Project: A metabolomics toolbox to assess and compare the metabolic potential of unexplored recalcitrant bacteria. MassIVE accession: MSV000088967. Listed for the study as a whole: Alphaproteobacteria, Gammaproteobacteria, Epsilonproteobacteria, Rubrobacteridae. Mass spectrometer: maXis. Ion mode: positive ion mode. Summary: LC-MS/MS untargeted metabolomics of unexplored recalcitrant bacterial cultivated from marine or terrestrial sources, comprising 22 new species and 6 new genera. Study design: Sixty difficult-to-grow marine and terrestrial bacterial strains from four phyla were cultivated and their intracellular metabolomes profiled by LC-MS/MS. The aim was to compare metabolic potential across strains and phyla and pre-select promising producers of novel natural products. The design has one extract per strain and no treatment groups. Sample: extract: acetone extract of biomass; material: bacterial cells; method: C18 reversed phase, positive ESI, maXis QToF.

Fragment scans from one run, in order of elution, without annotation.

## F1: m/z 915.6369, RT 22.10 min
915.6368;100.0

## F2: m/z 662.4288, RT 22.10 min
309.2787;1.5
379.1891;1.5
396.2155;9.6
397.2178;1.4
420.2184;1.7
438.2260;2.5
659.9357;3.3
660.4391;2.1
662.4290;100.0

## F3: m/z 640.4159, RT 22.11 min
374.2337;2.3
624.4621;2.3
637.9222;5.4
638.4241;2.3
640.4155;100.0

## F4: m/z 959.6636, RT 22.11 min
664.4524;3.6
957.6248;3.0
959.6629;100.0

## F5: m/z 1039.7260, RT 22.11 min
664.4559;3.6
727.4952;2.5
799.5206;3.8
1037.7103;56.6
1039.7249;100.0

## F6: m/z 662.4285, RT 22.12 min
396.2163;5.0
438.2264;1.8
659.9372;2.9
660.4345;1.9
662.4290;100.0

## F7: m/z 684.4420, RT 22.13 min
309.2782;2.0
681.9495;1.9
682.4470;2.1
684.4417;100.0

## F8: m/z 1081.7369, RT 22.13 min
771.5216;3.5
843.5485;4.1
844.5438;2.0
1081.7354;100.0

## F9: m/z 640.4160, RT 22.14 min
374.2354;2.0
624.4645;2.4
637.9221;3.0
638.4245;3.0
640.4156;100.0

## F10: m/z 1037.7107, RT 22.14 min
309.2786;1.2
664.4567;1.5
727.4956;2.3
728.5004;1.3
799.5165;2.3
1037.7089;100.0

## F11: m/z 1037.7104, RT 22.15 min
309.2792;1.2
727.4953;1.6
799.5178;3.6
800.5197;1.3
813.5370;1.2
1037.7102;100.0

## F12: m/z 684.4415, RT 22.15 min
681.9509;2.7
682.4457;1.5
684.4410;100.0

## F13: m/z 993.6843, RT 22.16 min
309.2795;1.9
755.4899;2.3
993.6827;100.0

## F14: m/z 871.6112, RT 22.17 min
665.4570;8.0
666.4574;3.7
868.5765;6.6
869.0793;70.8
869.5811;53.7
870.0817;17.8
871.6073;100.0

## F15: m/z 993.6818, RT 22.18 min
309.2809;1.3
683.4690;1.6
755.4903;1.6
993.6811;100.0

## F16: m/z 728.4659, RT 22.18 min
309.2788;1.7
396.2145;2.8
438.2250;2.0
662.4318;1.6
664.4540;17.8
725.9680;1.4
728.4659;100.0

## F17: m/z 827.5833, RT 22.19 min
827.5824;100.0
827.7061;4.4

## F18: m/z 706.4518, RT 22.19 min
396.2125;1.7
640.4148;2.6
664.4545;5.8
665.4547;3.1
703.9557;1.7
704.4635;1.7
706.4536;100.0

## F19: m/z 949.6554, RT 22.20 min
949.6561;100.0

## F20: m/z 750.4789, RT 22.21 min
309.2785;2.7
684.4398;2.7
715.4966;2.6
715.9950;1.9
750.4792;100.0

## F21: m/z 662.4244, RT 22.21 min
293.2106;1.4
396.2152;7.4
397.2194;1.3
438.2249;1.5
662.4273;100.0

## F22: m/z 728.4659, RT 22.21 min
337.2352;2.0
396.2141;5.9
662.4328;3.4
664.4537;25.1
725.9747;2.7
728.4655;100.0

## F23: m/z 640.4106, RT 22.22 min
624.4641;3.1
640.4144;100.0

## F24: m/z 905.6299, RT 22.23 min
664.4551;5.2
839.4881;3.9
869.0818;6.1
869.5821;5.6
905.6310;100.0

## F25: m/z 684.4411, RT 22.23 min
683.4346;2.7
683.9345;1.1
684.4407;100.0

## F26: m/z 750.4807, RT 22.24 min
684.4373;2.7
684.9435;2.2
715.4949;3.0
715.9967;4.1
716.4998;3.3
747.9818;2.2
750.4809;100.0

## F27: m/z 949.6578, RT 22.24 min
949.6561;100.0

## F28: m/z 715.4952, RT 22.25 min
309.2786;2.0
684.4399;4.2
684.9437;3.7
713.4602;2.1
713.5149;12.2
715.4951;100.0

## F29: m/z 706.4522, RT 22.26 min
293.2081;1.5
664.4518;3.4
665.4559;2.1
706.4535;100.0

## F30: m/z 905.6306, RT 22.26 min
664.4551;5.9
839.4905;5.6
869.0823;3.4
905.6307;100.0

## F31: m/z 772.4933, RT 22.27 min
664.4534;10.4
772.4931;100.0

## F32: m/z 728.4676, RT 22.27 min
293.2106;1.6
337.2373;1.4
396.2149;4.8
664.4542;15.7
728.4672;100.0

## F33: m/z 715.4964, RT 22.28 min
309.2776;1.8
311.2932;2.6
684.4410;1.8
713.4570;2.4
713.5168;29.9
715.4961;100.0

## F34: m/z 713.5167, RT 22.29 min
309.2785;4.4
311.2945;6.6
713.5158;100.0

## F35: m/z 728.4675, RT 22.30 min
309.2797;2.2
396.2166;4.8
438.2256;2.2
662.4354;2.2
664.4550;24.3
728.4677;100.0

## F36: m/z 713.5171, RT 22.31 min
309.2775;5.0
311.2947;7.2
713.5159;100.0

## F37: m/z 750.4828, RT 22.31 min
680.4275;2.7
715.4957;7.8
715.9976;8.2
716.4935;4.0
750.4799;100.0

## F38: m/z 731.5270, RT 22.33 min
396.2148;5.8
662.4380;2.7
664.4551;100.0
665.4582;40.6
666.4548;6.0
728.9682;19.2
729.0057;3.9
729.4731;25.0
729.9762;15.7
731.5272;81.6

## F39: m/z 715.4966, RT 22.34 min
309.2802;2.4
311.2946;2.0
684.4373;1.4
713.4639;1.6
713.5157;14.5
715.4955;100.0

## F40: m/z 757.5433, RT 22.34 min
757.5416;100.0

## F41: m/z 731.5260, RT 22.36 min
396.2148;4.0
662.4308;2.6
663.4380;1.9
664.4545;57.9
665.4582;22.5
666.4577;4.7
728.9694;12.3
729.4730;12.9
729.9755;12.1
731.5265;100.0

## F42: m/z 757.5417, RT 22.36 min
757.4865;2.1
757.5423;100.0

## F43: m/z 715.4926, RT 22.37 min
309.2788;1.7
311.2934;1.9
684.4384;2.4
684.9391;1.5
713.5157;4.8
713.9653;1.9
715.4951;100.0

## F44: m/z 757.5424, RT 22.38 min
757.5423;100.0

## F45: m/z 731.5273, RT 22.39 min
396.2148;4.2
662.4357;4.5
664.4550;100.0
665.4575;37.1
666.4577;7.9
728.9692;18.1
729.4730;21.3
729.9752;13.3
731.5269;93.9

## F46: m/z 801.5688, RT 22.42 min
664.4539;28.5
665.4572;10.6
666.4525;2.8
732.4427;2.8
801.5682;100.0

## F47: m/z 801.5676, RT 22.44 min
396.2146;2.4
664.4546;22.9
665.4564;8.4
666.4625;2.8
732.4413;2.5
801.5671;100.0

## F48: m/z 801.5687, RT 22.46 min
396.2151;2.5
664.4545;27.3
665.4581;7.7
666.4550;2.9
732.4402;2.4
801.5686;100.0

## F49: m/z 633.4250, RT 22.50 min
90.9764;4.2
226.9518;10.3
633.4241;100.0

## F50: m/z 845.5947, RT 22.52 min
643.4308;2.0
845.5935;100.0

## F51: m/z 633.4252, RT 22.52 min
90.9769;3.0
226.9514;9.7
362.9271;2.5
631.9125;3.1
633.4243;100.0

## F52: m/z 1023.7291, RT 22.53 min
1021.7169;21.0
1023.7305;100.0

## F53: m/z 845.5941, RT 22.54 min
233.0762;1.9
643.4294;2.4
845.5949;100.0

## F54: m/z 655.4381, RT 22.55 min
654.4295;39.6
654.9315;28.8
655.4377;100.0

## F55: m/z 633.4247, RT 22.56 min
90.9763;5.2
226.9505;14.8
362.9258;4.1
633.4242;100.0

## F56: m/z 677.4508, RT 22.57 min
675.9378;1.8
677.4506;100.0

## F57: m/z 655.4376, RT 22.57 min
620.4169;3.2
655.4370;100.0

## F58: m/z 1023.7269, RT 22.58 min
1021.7139;45.8
1023.7291;100.0

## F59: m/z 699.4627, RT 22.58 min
226.9517;3.9
697.9521;3.3
699.4640;100.0

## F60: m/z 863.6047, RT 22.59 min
861.0481;2.8
861.5571;3.5
863.6043;100.0
